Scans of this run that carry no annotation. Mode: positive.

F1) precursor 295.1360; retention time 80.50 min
[149.0846, 7]
[157.1275, 8]
[169.1690, 7]
[177.1588, 12]
[179.1049, 15]
[181.1267, 10]
[221.2224, 11]
[235.1022, 24]
[237.1902, 48]
[239.2421, 9]
[253.2777, 12]
[259.3116, 13]
[277.2325, 100]
[278.2396, 8]

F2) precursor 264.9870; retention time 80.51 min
[104.9923, 3]
[125.9358, 2]
[181.0237, 3]
[207.0035, 8]
[221.9924, 6]
[222.9771, 100]
[223.9786, 25]
[224.9791, 3]
[241.9877, 3]
[246.1491, 2]
[247.2422, 2]
[247.9720, 3]
[251.9851, 2]
[264.9872, 77]

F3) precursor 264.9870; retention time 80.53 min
[123.1110, 8]
[149.1371, 7]
[181.0298, 10]
[204.1747, 8]
[205.1339, 15]
[207.0606, 21]
[218.2683, 5]
[219.1667, 5]
[222.1443, 6]
[223.1416, 8]
[229.1602, 15]
[246.1847, 21]
[247.2002, 100]
[248.2307, 7]

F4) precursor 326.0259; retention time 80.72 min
[181.0262, 13]
[233.2464, 14]
[263.2972, 11]
[265.1164, 23]
[266.0498, 85]
[267.1452, 50]
[279.2548, 11]
[280.2819, 11]
[283.1303, 11]
[284.2138, 11]
[289.3112, 11]
[307.2545, 100]
[308.2992, 92]
[309.2576, 56]

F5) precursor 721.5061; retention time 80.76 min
[184.0288, 67]
[397.3915, 25]
[597.5229, 18]
[636.5632, 18]
[637.1924, 17]
[639.4609, 25]
[659.7713, 16]
[661.4227, 75]
[662.3445, 22]
[663.4358, 69]
[685.6522, 19]
[702.7999, 40]
[703.6596, 100]
[704.5643, 20]

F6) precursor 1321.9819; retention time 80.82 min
[783.1870, 22]
[1209.5726, 20]
[1237.2489, 41]
[1248.2778, 34]
[1255.7345, 25]
[1261.6207, 31]
[1262.3928, 54]
[1263.2192, 39]
[1264.2407, 29]
[1278.2706, 20]
[1291.3795, 21]
[1303.6742, 100]
[1304.4908, 43]
[1320.0448, 29]

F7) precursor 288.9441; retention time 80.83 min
[104.9923, 100]
[106.0863, 59]
[116.9092, 6]
[121.1003, 2]
[144.9404, 3]
[172.9720, 18]
[173.9302, 2]
[174.9148, 23]
[174.9452, 2]
[201.1247, 2]
[227.2009, 32]
[228.2036, 6]
[270.2441, 2]
[271.1638, 2]

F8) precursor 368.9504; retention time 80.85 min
[104.9923, 100]
[106.0863, 6]
[183.0226, 4]
[183.0629, 3]
[186.9953, 3]
[209.0791, 3]
[237.1101, 4]
[283.9090, 12]
[286.9481, 13]
[286.9841, 5]
[287.1962, 3]
[308.8915, 4]
[326.9028, 7]
[327.0779, 8]

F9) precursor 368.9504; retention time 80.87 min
[187.0624, 5]
[237.2447, 7]
[243.2432, 9]
[281.2428, 9]
[286.9768, 100]
[295.2411, 12]
[308.3041, 14]
[309.1690, 39]
[310.1038, 7]
[311.1500, 14]
[323.2418, 7]
[327.2213, 13]
[350.3713, 28]
[351.3250, 50]

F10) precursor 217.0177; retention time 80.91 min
[83.0732, 2]
[101.0704, 3]
[140.0732, 2]
[143.0099, 4]
[145.0946, 2]
[155.0425, 31]
[157.0536, 100]
[157.9290, 11]
[161.1563, 3]
[173.1661, 33]
[174.0955, 3]
[175.1768, 4]
[198.1672, 8]
[199.1654, 37]

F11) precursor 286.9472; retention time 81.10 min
[105.0096, 100]
[185.1052, 5]
[189.1906, 7]
[201.0349, 6]
[204.9745, 5]
[211.1097, 7]
[226.1685, 8]
[227.1273, 6]
[228.9326, 23]
[244.2116, 7]
[245.1010, 4]
[251.2709, 7]
[268.2620, 17]
[269.2425, 30]

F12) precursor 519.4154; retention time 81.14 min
[267.1172, 8]
[403.3243, 8]
[431.3892, 8]
[435.4285, 8]
[437.1880, 10]
[445.2205, 9]
[457.4696, 12]
[459.1605, 40]
[460.1952, 12]
[461.3224, 38]
[476.4025, 7]
[477.3674, 15]
[501.4670, 100]
[502.4824, 26]

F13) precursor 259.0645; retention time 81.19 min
[89.9313, 11]
[128.9992, 12]
[156.9476, 41]
[199.1161, 24]
[200.2383, 17]
[201.1287, 19]
[215.1915, 21]
[216.1242, 27]
[217.0247, 100]
[217.9410, 11]
[231.2190, 10]
[240.2892, 40]
[241.1673, 90]
[242.1942, 44]

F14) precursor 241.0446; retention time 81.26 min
[139.9688, 35]
[139.9976, 100]
[140.9817, 15]
[158.0082, 13]
[162.9851, 6]
[163.9689, 26]
[163.9977, 39]
[165.9654, 6]
[180.9952, 14]
[181.0243, 41]
[181.1706, 10]
[181.9795, 67]
[182.0087, 10]
[182.9922, 52]

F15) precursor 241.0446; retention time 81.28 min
[123.1068, 3]
[140.1548, 3]
[151.0932, 2]
[179.1107, 2]
[180.0532, 7]
[181.0164, 100]
[181.9688, 52]
[183.0879, 8]
[195.2321, 4]
[196.1277, 2]
[199.1195, 5]
[222.1919, 14]
[223.2055, 41]
[224.2098, 2]

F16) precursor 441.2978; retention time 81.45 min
[185.0703, 14]
[259.1216, 14]
[283.2164, 11]
[295.2123, 10]
[309.2755, 17]
[311.1573, 14]
[315.2554, 33]
[359.1452, 16]
[367.2117, 14]
[381.3353, 74]
[382.2935, 11]
[383.2239, 30]
[423.2966, 100]
[424.3751, 20]

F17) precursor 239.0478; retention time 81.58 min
[116.9682, 35]
[117.9714, 16]
[134.9788, 3]
[138.0007, 29]
[156.0112, 3]
[162.0008, 16]
[179.0273, 48]
[180.0114, 3]
[180.9953, 23]
[182.1543, 6]
[195.0366, 46]
[196.0399, 100]
[197.0408, 28]
[222.1862, 2]

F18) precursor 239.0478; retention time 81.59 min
[124.1646, 2]
[133.0398, 3]
[178.0859, 2]
[178.9809, 57]
[181.0125, 2]
[182.1573, 3]
[193.1891, 2]
[194.9850, 43]
[196.0135, 100]
[197.0103, 20]
[203.1403, 2]
[220.1130, 2]
[221.1295, 14]
[222.1537, 4]

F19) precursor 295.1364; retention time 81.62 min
[123.0655, 5]
[139.0211, 7]
[149.0394, 5]
[159.1524, 5]
[179.0035, 20]
[235.1740, 21]
[237.1541, 33]
[249.2740, 8]
[253.1876, 8]
[259.2110, 13]
[267.2487, 5]
[276.2788, 10]
[277.1878, 100]
[278.2159, 13]

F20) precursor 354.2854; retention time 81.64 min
[103.0075, 100]
[175.0499, 48]
[181.9650, 1]
[211.1611, 2]
[269.0013, 2]
[279.2988, 2]
[282.2906, 2]
[294.2082, 5]
[295.1701, 3]
[296.1245, 4]
[312.1738, 3]
[318.2737, 3]
[336.2968, 19]
[337.2309, 20]

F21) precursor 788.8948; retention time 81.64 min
[184.0738, 40]
[185.0771, 1]
[788.8952, 100]

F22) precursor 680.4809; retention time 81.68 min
[568.5030, 7]
[594.9513, 12]
[595.6335, 16]
[606.5372, 12]
[620.3430, 23]
[621.3456, 20]
[622.4418, 28]
[623.1415, 26]
[624.5629, 33]
[644.7855, 9]
[645.7277, 10]
[661.7948, 10]
[662.6815, 100]
[663.6072, 38]

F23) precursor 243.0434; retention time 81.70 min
[109.0028, 1]
[128.1566, 2]
[134.9154, 1]
[155.0972, 2]
[179.0993, 2]
[181.9108, 12]
[182.9949, 100]
[183.9503, 25]
[185.0920, 2]
[199.0108, 2]
[201.0428, 7]
[225.2860, 7]
[226.2558, 2]

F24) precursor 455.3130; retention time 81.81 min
[315.1931, 15]
[329.2733, 11]
[359.0781, 7]
[367.2749, 10]
[371.1514, 8]
[372.9872, 20]
[381.2929, 9]
[395.2672, 31]
[397.3795, 7]
[413.1299, 7]
[436.3867, 9]
[437.3040, 47]
[438.3064, 11]
[455.3097, 100]

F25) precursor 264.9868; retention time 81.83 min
[104.9181, 13]
[137.1024, 9]
[149.0406, 12]
[151.0425, 10]
[204.0580, 12]
[205.0626, 23]
[207.0977, 32]
[219.2153, 21]
[222.1329, 11]
[223.2547, 12]
[229.2706, 11]
[237.2070, 10]
[246.2040, 24]
[247.1956, 100]

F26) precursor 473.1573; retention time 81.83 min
[103.0755, 9]
[104.9923, 20]
[116.9683, 4]
[118.8918, 3]
[123.0426, 4]
[195.0364, 52]
[221.9223, 3]
[237.0834, 34]
[242.8857, 3]
[296.9440, 3]
[320.9656, 3]
[361.1570, 30]
[411.3110, 3]
[417.2198, 100]

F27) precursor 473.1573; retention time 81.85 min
[195.0763, 12]
[237.0519, 100]
[287.0339, 5]
[291.0253, 4]
[385.3358, 5]
[388.2448, 6]
[389.3094, 4]
[390.8491, 5]
[413.1963, 17]
[415.1829, 8]
[417.2596, 78]
[454.4453, 14]
[455.3892, 30]
[456.3493, 8]

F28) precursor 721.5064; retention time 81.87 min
[184.0737, 100]
[185.0771, 12]
[213.2179, 3]
[224.1116, 3]
[285.3279, 3]
[317.6549, 3]
[394.2516, 4]
[397.2731, 6]
[478.1632, 3]
[505.5341, 3]
[523.9548, 3]
[561.9621, 3]
[678.4927, 3]
[696.9810, 3]

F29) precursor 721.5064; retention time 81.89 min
[184.0241, 36]
[397.2886, 35]
[485.4209, 14]
[533.4957, 17]
[574.5405, 14]
[597.6415, 15]
[643.5209, 14]
[660.8396, 22]
[661.5778, 76]
[663.3901, 41]
[685.8173, 20]
[702.5375, 32]
[703.6322, 100]
[704.6005, 30]

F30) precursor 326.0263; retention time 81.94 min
[98.9841, 22]
[141.9964, 5]
[153.0704, 7]
[183.0233, 7]
[223.9952, 22]
[224.9794, 66]
[233.0365, 15]
[249.9746, 14]
[251.0486, 6]
[266.0057, 20]
[266.9873, 100]
[267.0117, 20]
[267.9927, 8]
[269.0877, 4]

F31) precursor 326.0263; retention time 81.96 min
[133.1055, 12]
[137.0510, 13]
[183.1208, 15]
[197.1126, 15]
[245.0936, 23]
[251.0442, 55]
[253.1193, 15]
[267.0491, 100]
[268.0677, 10]
[269.1990, 21]
[284.9820, 29]
[291.1157, 17]
[308.3275, 36]
[309.3001, 65]

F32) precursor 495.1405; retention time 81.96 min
[95.0854, 3]
[109.1011, 2]
[123.1176, 1]
[156.9611, 2]
[217.0197, 2]
[227.0408, 1]
[237.1098, 1]
[259.0653, 100]
[267.1216, 1]
[327.0788, 18]
[330.2462, 1]
[383.1412, 62]
[435.2403, 1]
[439.2039, 89]

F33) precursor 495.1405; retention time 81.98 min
[259.0366, 100]
[383.1427, 9]
[406.3392, 2]
[413.2666, 6]
[433.3293, 2]
[434.3392, 3]
[435.2996, 10]
[436.4373, 3]
[437.3675, 4]
[439.2629, 93]
[459.5317, 3]
[476.5119, 13]
[477.4758, 16]
[478.4573, 3]

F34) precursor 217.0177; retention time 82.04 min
[111.0149, 7]
[114.1254, 11]
[114.9587, 4]
[117.1492, 3]
[147.1768, 10]
[154.9572, 25]
[157.1478, 100]
[158.0253, 9]
[161.1463, 5]
[173.1258, 45]
[175.1895, 14]
[198.2056, 3]
[199.0769, 46]
[200.1277, 7]

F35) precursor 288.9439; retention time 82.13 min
[104.9923, 100]
[106.0862, 34]
[144.9404, 2]
[172.9719, 13]
[174.9148, 8]
[206.9531, 2]
[227.2010, 16]
[228.2046, 3]
[229.0342, 5]
[270.2437, 1]
[271.1684, 1]

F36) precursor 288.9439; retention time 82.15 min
[88.0858, 12]
[104.9824, 46]
[106.0352, 100]
[107.0192, 8]
[204.1364, 3]
[228.1761, 3]
[229.0928, 18]
[230.0612, 4]
[231.1141, 8]
[247.1640, 3]
[261.2680, 3]
[270.3185, 16]
[271.2823, 28]
[272.2576, 5]

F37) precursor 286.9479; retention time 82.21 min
[104.8923, 100]
[165.0734, 5]
[176.9955, 5]
[204.9974, 11]
[212.1615, 5]
[213.1992, 5]
[226.1379, 7]
[227.1086, 8]
[229.0634, 20]
[242.1008, 7]
[245.1394, 5]
[268.2332, 23]
[269.2245, 27]
[270.1473, 4]

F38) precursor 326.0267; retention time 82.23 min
[91.0541, 1]
[109.1013, 1]
[139.9978, 2]
[181.0241, 2]
[222.9944, 3]
[223.9786, 8]
[224.9794, 34]
[233.1654, 2]
[265.0056, 5]
[266.0065, 40]
[266.9901, 100]
[267.0783, 1]
[267.1168, 1]
[298.3118, 1]

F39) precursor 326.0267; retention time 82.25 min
[181.0036, 13]
[207.9591, 12]
[251.2278, 25]
[263.2615, 17]
[265.0401, 30]
[266.0361, 74]
[267.1749, 32]
[280.2603, 17]
[281.2309, 17]
[284.1812, 14]
[289.3435, 24]
[307.2688, 93]
[308.2847, 100]
[309.3056, 23]

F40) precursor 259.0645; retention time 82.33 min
[129.0844, 9]
[156.9122, 22]
[182.1370, 14]
[201.1823, 16]
[213.8967, 7]
[215.2186, 15]
[216.2245, 14]
[217.0906, 95]
[223.1840, 8]
[227.2654, 14]
[240.2556, 37]
[241.2070, 100]
[242.2549, 16]
[250.1994, 8]

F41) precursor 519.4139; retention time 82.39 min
[387.3271, 6]
[431.3650, 8]
[437.1866, 5]
[445.4548, 9]
[459.4045, 43]
[460.3402, 6]
[461.3498, 26]
[462.4457, 5]
[473.4918, 8]
[475.4152, 6]
[482.9342, 5]
[483.6959, 6]
[501.4562, 100]
[502.4554, 20]

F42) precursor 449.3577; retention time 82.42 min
[104.9920, 4]
[123.1168, 4]
[137.1336, 3]
[137.9995, 5]
[149.0234, 6]
[179.0273, 14]
[266.9872, 3]
[361.8894, 2]
[389.2319, 3]
[389.2979, 2]
[391.2314, 4]
[431.3559, 3]
[431.4083, 3]
[449.3606, 100]

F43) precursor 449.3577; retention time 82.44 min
[85.0826, 14]
[141.0734, 32]
[142.1570, 27]
[289.1695, 21]
[290.2480, 28]
[291.1853, 49]
[308.2308, 19]
[309.2006, 16]
[367.0979, 10]
[389.2679, 52]
[391.3198, 32]
[413.4621, 18]
[431.4244, 100]
[432.3571, 22]

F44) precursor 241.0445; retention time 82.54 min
[139.9688, 47]
[139.9976, 100]
[140.9816, 17]
[158.0082, 12]
[162.9848, 7]
[163.9687, 29]
[163.9977, 36]
[165.9657, 7]
[180.9951, 15]
[181.0242, 28]
[181.1703, 11]
[181.9794, 60]
[182.0087, 8]
[182.9922, 42]

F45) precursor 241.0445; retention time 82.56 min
[109.0722, 2]
[126.0939, 2]
[139.1023, 3]
[153.1383, 2]
[171.1899, 2]
[177.2266, 2]
[180.1364, 7]
[181.0621, 100]
[182.0222, 46]
[183.1790, 4]
[199.1998, 7]
[222.2786, 10]
[223.2277, 35]
[224.1260, 6]

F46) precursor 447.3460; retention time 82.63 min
[83.1188, 2]
[85.0340, 31]
[99.0563, 27]
[140.0640, 3]
[141.0701, 94]
[148.9472, 18]
[167.0556, 4]
[289.1015, 100]
[307.2000, 49]
[387.3305, 3]
[389.1659, 3]
[428.4445, 1]
[429.4137, 6]
[431.2759, 2]

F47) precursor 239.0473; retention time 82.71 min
[116.9682, 38]
[117.9714, 17]
[134.9790, 3]
[138.0007, 29]
[156.0111, 3]
[162.0008, 14]
[179.0273, 46]
[180.0112, 3]
[180.9952, 19]
[182.1542, 6]
[195.0365, 45]
[196.0399, 100]
[197.0409, 30]
[222.1862, 2]

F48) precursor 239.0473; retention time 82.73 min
[98.1096, 1]
[111.0845, 1]
[124.1635, 2]
[133.0551, 2]
[139.1546, 2]
[178.2122, 4]
[179.0076, 61]
[181.0498, 3]
[193.2114, 2]
[195.0465, 47]
[196.0201, 100]
[197.1477, 24]
[203.1859, 2]
[221.1692, 24]

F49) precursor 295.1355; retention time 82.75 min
[109.0878, 7]
[177.1660, 8]
[178.9852, 22]
[211.2201, 12]
[221.1580, 6]
[235.1890, 29]
[236.2068, 8]
[237.0518, 49]
[249.2535, 7]
[253.1143, 11]
[259.2349, 13]
[276.2638, 16]
[277.2520, 100]
[278.2891, 10]

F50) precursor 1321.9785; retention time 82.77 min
[702.7495, 21]
[942.3384, 36]
[1021.2571, 38]
[1044.2059, 25]
[1220.1135, 24]
[1260.4316, 31]
[1261.6053, 55]
[1262.2690, 100]
[1264.5713, 46]
[1279.3698, 28]
[1291.6261, 22]
[1303.6252, 77]
[1304.5276, 48]
[1305.4401, 62]

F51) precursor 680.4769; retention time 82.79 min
[499.3055, 7]
[541.1989, 7]
[552.1341, 9]
[574.0583, 6]
[595.4287, 13]
[598.4369, 8]
[620.3024, 22]
[621.2492, 14]
[622.4520, 17]
[623.2145, 13]
[624.4828, 25]
[644.3925, 7]
[662.4757, 100]
[663.6185, 30]

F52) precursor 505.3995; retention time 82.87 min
[311.3660, 5]
[319.3311, 6]
[399.4118, 6]
[417.4390, 15]
[421.1640, 8]
[423.0448, 9]
[445.2829, 31]
[447.3629, 24]
[463.0561, 7]
[469.2305, 9]
[486.5164, 15]
[487.4948, 100]
[488.4083, 27]
[497.1644, 16]

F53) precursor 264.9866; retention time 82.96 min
[81.1086, 10]
[113.1219, 8]
[181.0786, 10]
[205.0792, 28]
[207.0666, 18]
[208.1667, 8]
[219.2270, 15]
[220.2238, 8]
[223.1476, 8]
[229.2663, 10]
[237.2295, 8]
[246.2944, 27]
[247.1993, 100]
[248.0679, 10]

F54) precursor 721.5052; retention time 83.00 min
[182.9878, 3]
[184.0735, 100]
[185.0768, 12]
[267.1161, 3]
[268.8300, 3]
[301.7663, 3]
[371.0897, 3]
[397.2760, 11]
[400.9919, 5]
[450.9620, 3]
[458.9010, 3]
[511.0215, 3]
[562.7000, 3]
[685.7947, 3]

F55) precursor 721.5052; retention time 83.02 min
[184.0191, 43]
[397.4059, 42]
[469.4703, 23]
[485.4707, 16]
[539.6559, 12]
[636.2816, 17]
[660.7903, 16]
[661.5829, 64]
[662.8047, 13]
[663.6426, 31]
[685.7113, 19]
[702.8223, 46]
[703.7228, 100]
[704.7151, 23]

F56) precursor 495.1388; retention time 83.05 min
[259.0654, 100]
[327.0790, 1]
[383.1418, 10]
[435.2369, 1]
[439.2041, 46]

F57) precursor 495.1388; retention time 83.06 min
[259.0263, 100]
[383.0620, 8]
[407.2888, 4]
[413.2640, 9]
[434.3620, 4]
[435.2563, 11]
[436.4489, 3]
[437.2275, 4]
[439.2254, 95]
[453.3762, 4]
[459.5494, 3]
[476.4339, 13]
[477.3857, 25]
[478.4784, 4]

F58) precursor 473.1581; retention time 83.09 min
[103.0753, 12]
[104.9922, 30]
[116.9678, 20]
[181.0852, 7]
[195.0363, 96]
[195.0999, 6]
[237.0833, 18]
[283.1175, 5]
[296.9409, 7]
[305.0945, 17]
[319.1090, 6]
[361.1572, 92]
[363.1744, 7]
[417.2201, 100]

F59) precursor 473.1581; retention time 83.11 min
[103.0460, 3]
[195.0950, 10]
[237.0569, 100]
[385.2600, 4]
[391.0889, 4]
[412.3961, 5]
[413.4104, 8]
[415.2753, 8]
[417.3188, 75]
[431.2480, 4]
[454.3257, 6]
[455.4505, 23]
[456.5605, 6]
[465.3906, 3]

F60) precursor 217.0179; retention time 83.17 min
[114.0928, 4]
[114.9932, 15]
[123.1121, 4]
[143.0830, 7]
[144.9998, 4]
[155.0464, 21]
[157.0655, 100]
[158.0190, 11]
[161.1344, 9]
[173.1354, 36]
[175.1920, 8]
[176.0358, 16]
[181.0112, 9]
[198.9264, 18]

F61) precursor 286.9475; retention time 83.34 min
[105.0265, 100]
[149.1292, 5]
[177.1542, 6]
[205.0578, 9]
[213.9698, 6]
[227.1743, 10]
[229.0246, 13]
[241.2578, 5]
[244.1697, 14]
[245.1697, 10]
[251.2074, 8]
[268.3358, 9]
[269.3104, 42]
[270.1647, 6]

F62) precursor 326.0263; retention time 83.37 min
[98.9842, 24]
[141.9964, 5]
[153.0700, 6]
[163.0348, 4]
[183.0235, 6]
[197.0789, 4]
[223.9951, 21]
[224.9796, 58]
[233.0367, 13]
[249.9746, 10]
[266.0062, 19]
[266.9877, 100]
[267.0119, 17]
[267.9942, 6]

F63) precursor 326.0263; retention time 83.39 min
[123.1405, 11]
[175.0309, 8]
[197.1206, 19]
[239.1711, 11]
[245.1061, 14]
[251.0087, 47]
[253.1672, 14]
[266.2925, 22]
[267.0896, 100]
[269.1875, 19]
[281.2816, 9]
[308.2474, 48]
[309.2415, 61]
[310.2849, 19]

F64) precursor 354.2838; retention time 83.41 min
[103.0172, 100]
[162.9438, 1]
[175.0623, 39]
[180.9839, 1]
[267.2245, 1]
[269.0914, 2]
[295.2981, 2]
[296.1824, 2]
[297.2098, 1]
[308.3148, 1]
[318.3249, 2]
[335.3122, 4]
[336.2820, 15]
[337.2766, 21]

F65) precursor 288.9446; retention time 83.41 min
[104.9923, 100]
[106.0863, 31]
[144.9407, 2]
[172.9720, 13]
[174.9147, 8]
[201.1255, 1]
[206.9537, 3]
[227.2011, 14]
[228.2031, 3]
[229.0347, 5]
[270.2461, 1]

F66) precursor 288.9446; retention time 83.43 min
[88.1123, 16]
[104.9114, 55]
[106.1462, 100]
[107.0425, 7]
[179.1728, 6]
[207.1774, 7]
[227.1518, 56]
[228.1357, 11]
[229.1039, 22]
[231.0060, 19]
[259.1156, 8]
[270.1866, 33]
[271.1889, 33]
[272.0891, 10]

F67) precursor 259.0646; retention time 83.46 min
[101.0482, 7]
[149.1757, 11]
[156.9669, 16]
[166.8246, 9]
[175.1180, 10]
[177.0795, 16]
[189.1327, 9]
[199.1528, 30]
[199.8962, 7]
[213.2084, 20]
[217.1374, 100]
[240.2318, 21]
[241.2232, 41]
[242.1804, 11]

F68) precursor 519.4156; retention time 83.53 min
[281.2413, 5]
[311.1674, 6]
[425.3196, 6]
[434.1750, 7]
[435.2916, 6]
[436.8937, 11]
[445.4517, 10]
[457.4771, 8]
[459.3461, 33]
[461.2560, 30]
[475.4380, 10]
[483.4274, 5]
[501.4754, 100]
[502.5345, 15]

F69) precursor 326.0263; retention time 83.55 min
[181.0657, 21]
[263.2621, 13]
[265.2520, 29]
[266.0862, 74]
[267.1625, 47]
[268.1083, 20]
[281.8862, 17]
[283.1521, 14]
[284.2308, 21]
[289.2679, 18]
[290.2850, 13]
[307.3084, 100]
[308.3357, 99]
[309.2817, 51]

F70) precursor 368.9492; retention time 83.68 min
[104.9924, 100]
[106.0864, 6]
[181.0857, 2]
[183.0232, 3]
[205.0448, 3]
[209.0791, 3]
[237.1102, 4]
[281.1382, 2]
[283.9096, 9]
[286.9484, 2]
[295.1516, 4]
[308.8924, 2]
[326.9023, 4]
[327.0786, 9]

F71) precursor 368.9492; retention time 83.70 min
[178.9930, 5]
[245.2231, 5]
[287.0333, 100]
[295.2554, 7]
[307.3386, 5]
[308.2538, 8]
[309.2127, 28]
[310.1789, 6]
[311.1216, 9]
[327.1992, 13]
[333.4042, 7]
[350.4070, 32]
[351.3092, 25]
[352.4187, 6]

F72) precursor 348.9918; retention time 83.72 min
[123.0095, 10]
[187.0103, 14]
[195.1667, 12]
[265.0889, 11]
[266.9273, 27]
[289.1369, 47]
[291.1166, 12]
[305.1819, 10]
[307.1970, 15]
[313.2928, 14]
[330.3690, 15]
[331.2851, 100]
[332.2906, 19]
[340.4107, 31]

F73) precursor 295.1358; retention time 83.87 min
[165.1093, 6]
[179.0729, 17]
[207.1325, 9]
[221.0242, 13]
[234.1486, 6]
[235.1564, 26]
[236.1357, 11]
[237.0419, 38]
[249.1958, 9]
[253.0591, 19]
[259.2231, 12]
[276.2328, 10]
[277.1852, 100]
[278.0858, 7]

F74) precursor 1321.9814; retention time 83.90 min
[1077.2587, 36]
[1104.2089, 55]
[1110.9193, 41]
[1164.0402, 54]
[1218.2949, 40]
[1254.8875, 41]
[1259.4791, 40]
[1260.4027, 45]
[1261.4214, 70]
[1262.3939, 100]
[1287.4396, 53]
[1289.9849, 51]
[1303.5188, 100]
[1304.3575, 91]

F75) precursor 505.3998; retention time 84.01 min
[417.4596, 10]
[423.2111, 22]
[431.3586, 9]
[443.5029, 7]
[445.3198, 37]
[446.3922, 10]
[447.3810, 18]
[459.4492, 7]
[461.6954, 7]
[486.6730, 17]
[487.5282, 100]
[488.4067, 21]
[496.8806, 23]
[497.5234, 16]

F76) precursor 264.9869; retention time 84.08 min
[95.0855, 1]
[104.9920, 1]
[121.1011, 1]
[135.1172, 1]
[177.0904, 1]
[207.0036, 2]
[221.9931, 4]
[222.9771, 100]
[223.9785, 31]
[224.9795, 4]
[241.9887, 4]
[246.1481, 2]
[251.9844, 1]
[264.9873, 42]

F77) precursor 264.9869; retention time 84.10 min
[105.0751, 8]
[149.1052, 7]
[151.0532, 7]
[177.1690, 9]
[181.0630, 10]
[205.1653, 31]
[207.1171, 15]
[220.9799, 9]
[222.1632, 6]
[223.1383, 14]
[229.2760, 12]
[246.2271, 23]
[247.1633, 100]
[248.1364, 8]

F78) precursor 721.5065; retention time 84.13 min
[101.8938, 3]
[184.0736, 100]
[185.0775, 9]
[196.9424, 3]
[225.9795, 3]
[254.8009, 3]
[258.1130, 3]
[320.0393, 3]
[347.7260, 4]
[397.2773, 11]
[431.3510, 4]
[456.8431, 4]
[513.1726, 3]
[702.4991, 3]

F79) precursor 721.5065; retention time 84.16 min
[184.0540, 54]
[397.3323, 50]
[465.4494, 18]
[574.6010, 20]
[636.3421, 20]
[639.1588, 20]
[645.7858, 21]
[660.7485, 23]
[661.5704, 83]
[663.5789, 48]
[685.7699, 26]
[702.8240, 50]
[703.7343, 100]
[704.6520, 37]

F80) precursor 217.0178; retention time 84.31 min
[59.0208, 24]
[83.1013, 7]
[123.9480, 10]
[157.0340, 100]
[157.8477, 10]
[159.1436, 7]
[161.0424, 8]
[173.0666, 29]
[173.8911, 7]
[175.0317, 15]
[176.0174, 18]
[189.2385, 22]
[189.9758, 10]
[199.1272, 57]

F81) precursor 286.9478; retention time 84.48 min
[104.9581, 100]
[205.0859, 16]
[213.1662, 11]
[225.2777, 5]
[227.0720, 15]
[229.0368, 24]
[231.0728, 5]
[241.2079, 5]
[243.1015, 7]
[244.1490, 11]
[245.2246, 14]
[268.1519, 20]
[269.2374, 37]
[270.2559, 5]

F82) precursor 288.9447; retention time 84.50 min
[104.9924, 100]
[106.0863, 32]
[144.9407, 2]
[172.9720, 12]
[174.9148, 8]
[206.9534, 2]
[227.2012, 13]
[228.2046, 2]
[229.0344, 5]
[270.2446, 1]
[271.1678, 1]

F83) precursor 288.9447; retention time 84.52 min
[88.0995, 16]
[104.9911, 48]
[106.0270, 100]
[200.2257, 6]
[227.2536, 38]
[228.2359, 9]
[229.0606, 18]
[230.1699, 5]
[231.0925, 16]
[243.2451, 7]
[246.1213, 4]
[270.1461, 25]
[271.2570, 35]
[272.2166, 4]

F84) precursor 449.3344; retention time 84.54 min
[85.0486, 13]
[99.1055, 11]
[142.0525, 25]
[289.1829, 15]
[290.1806, 28]
[291.1658, 29]
[308.2573, 14]
[309.2100, 16]
[367.1843, 10]
[389.2244, 43]
[391.2496, 23]
[413.4826, 12]
[431.4065, 100]
[432.3222, 23]

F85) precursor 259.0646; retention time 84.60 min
[95.1150, 14]
[121.0694, 9]
[139.0874, 19]
[156.9797, 40]
[182.9969, 9]
[185.1316, 21]
[188.0924, 8]
[199.0701, 31]
[213.2064, 26]
[215.0620, 12]
[216.9944, 100]
[240.2350, 14]
[241.1705, 69]
[242.1922, 28]

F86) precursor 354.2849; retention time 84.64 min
[102.9727, 100]
[163.0757, 1]
[175.0463, 46]
[182.1503, 1]
[192.2430, 1]
[270.1128, 2]
[294.1320, 4]
[295.1072, 3]
[297.1130, 1]
[308.2426, 1]
[312.1799, 1]
[319.3154, 2]
[336.2993, 16]
[337.3110, 21]

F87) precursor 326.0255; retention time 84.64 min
[98.9840, 20]
[141.9961, 5]
[153.0700, 6]
[183.0232, 5]
[216.9904, 5]
[223.9948, 19]
[224.9794, 57]
[233.0363, 13]
[249.9749, 11]
[251.0477, 5]
[266.0061, 20]
[266.9873, 100]
[267.0120, 17]
[267.9943, 7]

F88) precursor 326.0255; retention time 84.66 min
[123.0138, 13]
[132.9809, 10]
[137.0382, 12]
[197.1122, 19]
[245.1178, 17]
[250.9798, 58]
[266.2640, 14]
[267.1077, 100]
[269.1824, 14]
[285.1869, 24]
[291.2739, 14]
[308.2182, 21]
[309.3098, 66]
[310.2019, 16]

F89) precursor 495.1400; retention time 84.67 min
[95.0853, 2]
[104.9920, 2]
[109.1013, 2]
[111.1167, 1]
[217.0188, 3]
[259.0653, 100]
[327.0786, 14]
[330.2471, 1]
[383.1413, 49]
[413.3320, 1]
[439.2037, 71]

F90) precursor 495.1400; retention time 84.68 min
[259.0468, 100]
[383.2505, 5]
[407.4756, 2]
[410.2465, 2]
[413.3526, 8]
[433.6922, 2]
[435.3723, 10]
[437.2743, 3]
[439.2393, 90]
[458.9472, 2]
[476.4818, 17]
[477.4304, 22]
[478.5135, 4]
[486.8377, 2]

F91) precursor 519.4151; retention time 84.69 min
[107.9665, 65]
[109.1012, 61]
[139.1812, 58]
[179.0281, 89]
[186.9949, 76]
[208.0435, 54]
[208.9941, 54]
[251.2229, 56]
[284.7713, 59]
[370.0496, 54]
[434.8003, 55]
[445.2514, 99]
[459.2966, 100]
[459.4071, 58]

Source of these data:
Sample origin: Homo sapiens
Mass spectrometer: LTQ Orbitrap Velos
Study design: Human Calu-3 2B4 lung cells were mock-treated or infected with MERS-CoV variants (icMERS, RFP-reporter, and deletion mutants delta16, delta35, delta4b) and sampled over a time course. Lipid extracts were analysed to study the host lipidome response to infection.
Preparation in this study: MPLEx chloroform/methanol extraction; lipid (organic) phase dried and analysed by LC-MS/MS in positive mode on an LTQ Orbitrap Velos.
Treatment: MERS-CoV delta4b mutant infection
Material: Calu-3 2B4 cells
Time: 0 hours
Method: lipidomics, positive mode
Project: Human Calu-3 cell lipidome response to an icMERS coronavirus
